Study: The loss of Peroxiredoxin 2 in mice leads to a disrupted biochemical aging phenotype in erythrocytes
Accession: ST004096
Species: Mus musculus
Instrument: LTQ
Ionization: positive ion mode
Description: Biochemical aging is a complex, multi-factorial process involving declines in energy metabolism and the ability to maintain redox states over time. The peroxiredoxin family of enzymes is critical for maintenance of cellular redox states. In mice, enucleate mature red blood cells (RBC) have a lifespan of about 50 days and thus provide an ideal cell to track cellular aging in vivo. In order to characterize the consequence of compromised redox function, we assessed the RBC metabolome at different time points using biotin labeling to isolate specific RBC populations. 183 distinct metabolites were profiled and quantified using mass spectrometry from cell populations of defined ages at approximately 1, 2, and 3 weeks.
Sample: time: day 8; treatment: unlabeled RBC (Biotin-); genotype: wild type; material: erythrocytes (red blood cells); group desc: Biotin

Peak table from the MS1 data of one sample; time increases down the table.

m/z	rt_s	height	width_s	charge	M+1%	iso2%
269.9	133	2.2e4	2	-	-	-
340.8	133	1.8e4	2	-	-	-
310.1	133	1.5e4	3	-	-	-
542.2	133	1.2e4	4	-	-	-
294.1	133	1.2e4	5	-	-	-
507.9	133	1.0e4	3	-	-	-
354.3	134	2.3e4	4	-	-	-
681.1	134	2.2e4	1	-	-	-
309.0	134	1.9e4	3	-	-	-
522.0	134	1.3e4	2	1	26	-
517.9	134	1.3e4	2	-	-	-
314.1	134	1.2e4	4	-	-	-
378.2	134	8.6e3	3	1	40	-
519.0	134	8.0e3	3	1	53	-
318.1	134	1.3e4	3	-	-	-
312.2	134	1.3e4	3	-	-	-
340.0	134	1.1e4	4	-	-	-
343.3	134	7.7e3	5	-	-	-
355.0	134	8.0e3	3	-	-	-
255.4	135	2.0e4	2	-	-	-
117.1	135	1.8e4	9	-	-	-
385.0	135	9.1e3	4	-	-	-
134.1	136	1.9e4	30	-	-	-
239.2	136	1.8e4	22	-	-	-
269.2	136	1.6e4	6	-	-	-
253.2	136	1.2e4	4	-	-	-
252.1	136	8.5e3	36	-	-	-
275.1	136	3.7e4	2	-	-	-
246.1	136	3.2e4	3	-	-	-
329.2	136	1.4e4	4	-	-	-
121.1	137	6.5e4	22	-	-	-
284.1	137	2.5e4	2	1	30	-
289.1	137	1.8e4	2	-	-	-
164.0	137	5.2e4	23	-	-	-
176.0	137	2.2e4	24	-	-	-
113.2	138	1.1e4	30	-	-	-
254.1	138	8.4e3	24	-	-	-
244.0	138	2.3e4	3	-	-	-
148.2	138	3.2e4	23	-	-	-
245.1	139	1.8e4	6	-	-	-
300.2	139	4.7e4	2	-	-	-
246.1	140	3.1e4	2	-	-	-
445.1	140	2.4e4	2	1	24	-
283.1	141	1.3e4	8	-	-	-
394.4	143	2.2e4	4	-	-	-
295.0	143	1.2e4	9	-	-	-
296.3	143	8.4e3	3	-	-	-
237.1	143	8.2e3	21	-	-	-
328.1	144	8.3e3	3	-	-	-
149.0	144	3.4e4	24	-	-	-
266.1	144	8.7e3	3	-	-	-
195.1	145	5.7e4	22	-	-	-
533.1	145	8.3e3	2	-	-	-
386.4	145	9.0e3	4	-	-	-
504.9	145	8.7e3	2	-	-	-
385.7	146	1.7e4	4	-	-	-
468.1	147	5.0e4	2	1	21	16
928.7	147	1.4e4	2	-	-	-
416.2	148	1.8e4	3	-	-	-
295.0	148	8.3e3	2	-	-	-
295.5	149	2.4e4	6	-	-	-
261.1	149	1.6e4	3	-	-	-
242.1	149	1.2e4	6	-	-	-
264.0	149	9.3e3	5	-	-	-
411.6	149	9.3e3	5	-	-	-
300.1	150	6.3e4	2	1	28	-
188.1	150	5.0e4	2	-	-	-
193.1	150	1.3e4	22	-	-	-
442.0	150	1.3e4	6	-	-	-
305.2	150	1.2e4	3	-	-	-
120.2	150	8.1e3	20	-	-	-
417.2	150	7.6e3	12	-	-	-
206.1	150	4.4e4	2	-	-	-
319.1	150	2.3e4	2	1	20	21
413.0	150	1.0e4	2	1	39	-
328.1	151	3.0e4	2	1	31	-
329.0	151	1.1e4	3	-	-	-
363.1	152	1.1e4	2	-	-	-
396.1	152	2.0e4	45	-	-	-
101.2	152	1.6e4	22	-	-	-
225.1	153	1.4e4	11	-	-	-
190.1	153	2.7e4	23	-	-	-
278.4	154	2.4e4	22	-	-	-
288.0	154	1.1e4	18	-	-	-
228.1	154	3.5e4	2	-	-	-
198.1	155	7.1e4	3	-	-	-
227.2	155	5.4e4	2	-	-	-
284.1	155	3.5e4	2	-	-	-
194.1	155	2.5e4	22	-	-	-
214.0	155	2.2e4	4	-	-	-
189.1	155	1.8e4	23	-	-	-
258.0	155	1.6e4	5	-	-	-
295.9	155	1.5e4	6	-	-	-
257.1	155	1.3e4	4	-	-	-
275.0	155	1.1e4	3	-	-	-
199.0	155	5.1e4	29	-	-	-
178.1	155	2.4e4	66	-	-	-
179.1	155	2.2e4	23	-	-	-
219.1	155	2.1e4	3	-	-	-
215.1	155	1.5e4	9	-	-	-
